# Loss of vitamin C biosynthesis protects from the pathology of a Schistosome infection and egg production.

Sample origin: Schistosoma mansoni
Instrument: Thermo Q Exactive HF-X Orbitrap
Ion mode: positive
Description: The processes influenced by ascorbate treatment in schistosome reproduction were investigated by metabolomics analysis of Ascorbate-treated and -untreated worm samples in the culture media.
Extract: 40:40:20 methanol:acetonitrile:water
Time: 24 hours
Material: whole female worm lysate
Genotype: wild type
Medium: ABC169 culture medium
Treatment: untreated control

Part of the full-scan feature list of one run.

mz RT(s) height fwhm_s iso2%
358.135 514 3.3e5 9 -
287.063 514 2.5e5 6 -
150.058 514 2.1e5 41 -
263.060 514 2.0e5 13 -
336.139 514 1.4e5 9 -
366.186 514 1.4e5 10 -
510.159 514 1.3e5 16 -
243.037 514 1.2e5 14 -
430.088 514 9.1e4 10 -
249.107 515 2.2e6 7 -
170.092 515 1.1e6 62 -
271.103 515 1.0e6 13 -
277.061 515 4.3e5 5 -
231.097 515 3.4e5 8 -
156.040 515 3.4e5 21 -
279.154 515 3.0e5 14 -
271.089 515 2.9e5 8 -
472.155 515 2.0e5 13 -
267.107 515 1.7e5 23 -
97.076 515 1.6e5 38 -
398.152 515 1.5e5 8 -
410.212 515 1.3e5 7 -
156.064 515 1.3e5 17 -
347.166 515 1.1e5 11 -
202.107 515 8.2e4 11 -
156.061 515 7.1e4 17 -
383.115 516 2.6e6 9 -
290.145 516 1.8e6 8 -
304.160 516 1.8e6 14 -
407.074 516 5.6e5 10 -
319.160 516 5.5e5 8 -
369.125 516 2.6e5 9 -
273.047 516 2.4e5 10 -
888.067 516 1.9e5 8 -
324.045 516 1.9e5 10 -
409.111 516 1.6e5 10 -
388.634 516 1.6e5 7 -
385.145 516 1.5e5 15 -
414.125 516 1.5e5 11 -
262.037 516 1.4e5 10 -
